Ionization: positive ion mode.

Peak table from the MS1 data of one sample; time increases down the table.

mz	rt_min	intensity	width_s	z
650.648	16.66	4.5e1	5	-
624.198	16.66	4.1e1	6	-
579.558	16.66	3.8e1	6	-
647.622	16.66	3.4e1	19	-
103.958	16.66	2.4e1	10	-
643.582	16.66	2.3e1	5	-
676.664	16.67	5.0e1	8	-
680.676	16.67	3.8e1	5	-
666.677	16.67	2.8e1	6	-
523.498	16.67	2.2e1	4	-
546.495	16.67	2.2e1	4	-
584.604	16.67	1.9e1	4	-
509.478	16.67	1.3e1	3	-
566.895	16.67	1.0e1	5	-
614.559	16.68	3.3e1	5	-
639.654	16.68	3.1e1	6	-
639.210	16.68	2.4e1	8	-
185.114	16.68	9.1e0	5	-
628.573	16.68	3.9e1	9	-
649.649	16.68	3.6e1	12	-
565.545	16.68	3.3e1	9	-
600.545	16.68	3.1e1	6	-
556.576	16.68	2.4e1	4	-
729.712	16.68	1.3e1	4	-
555.429	16.68	1.2e1	5	-
331.205	16.68	9.8e0	6	-
552.543	16.69	4.9e1	6	-
591.557	16.69	4.5e1	6	-
167.035	16.69	3.5e1	4	-
508.481	16.69	3.1e1	8	-
616.146	16.69	2.6e1	5	-
643.592	16.69	2.5e1	4	-
520.263	16.69	2.1e1	4	-
583.610	16.69	2.1e1	4	-
581.581	16.70	4.3e1	6	-
615.142	16.70	3.4e1	8	-
443.333	16.70	2.9e1	12	-
399.308	16.70	2.6e1	5	-
429.251	16.70	2.5e1	7	-
718.724	16.70	2.3e1	7	-
326.876	16.70	1.7e1	12	-
603.409	16.70	1.2e1	3	-
662.657	16.71	4.5e1	8	-
229.143	16.71	3.6e1	8	-
560.514	16.71	3.5e1	4	-
540.558	16.71	3.4e1	4	-
371.317	16.71	3.1e1	4	-
563.534	16.71	2.6e1	6	-
359.234	16.71	1.7e1	5	-
171.149	16.71	1.4e1	8	-
784.588	16.72	3.0e1	4	-
542.568	16.72	1.9e1	4	-
758.759	16.72	1.5e1	5	-
683.632	16.72	1.5e1	3	-
468.448	16.72	1.4e1	3	-
504.452	16.72	1.2e1	6	-
610.623	16.73	4.9e1	10	-
690.690	16.73	3.5e1	3	-
666.677	16.73	3.2e1	2	-
638.213	16.73	2.7e1	8	-
601.537	16.73	2.6e1	5	-
730.720	16.73	2.2e1	4	-
149.931	16.73	1.0e1	4	-
624.638	16.73	4.3e1	5	-
607.600	16.73	4.3e1	7	-
623.622	16.73	4.2e1	17	-
522.504	16.73	3.5e1	13	-
626.196	16.73	2.2e1	7	-
511.492	16.73	1.9e1	3	-
528.542	16.73	1.6e1	4	-
404.895	16.73	1.0e1	6	-
534.507	16.74	2.7e1	5	-
570.594	16.74	2.6e1	10	-
547.504	16.74	2.5e1	6	-
575.518	16.74	2.5e1	8	-
734.764	16.74	1.6e1	6	-
639.539	16.74	1.4e1	4	-
713.667	16.74	1.3e1	3	-
588.551	16.75	4.6e1	7	-
595.603	16.75	4.2e1	4	-
536.522	16.75	3.9e1	7	-
642.589	16.75	3.7e1	2	-
430.913	16.75	3.5e1	21	-
546.507	16.75	3.0e1	6	-
498.494	16.75	2.1e1	7	-
523.499	16.75	2.0e1	6	-
197.977	16.75	1.5e1	7	-
521.478	16.75	1.5e1	5	-
731.721	16.75	1.4e1	4	-
750.785	16.75	1.3e1	5	-
576.543	16.76	5.1e1	8	-
605.572	16.76	4.5e1	13	-
441.309	16.76	3.1e1	4	-
659.612	16.76	2.8e1	4	-
625.640	16.76	2.7e1	5	-
625.203	16.76	2.5e1	3	-
112.087	16.76	1.9e1	4	-
736.704	16.76	1.7e1	6	-
821.537	16.76	1.3e1	4	-
257.131	16.76	1.3e1	7	-
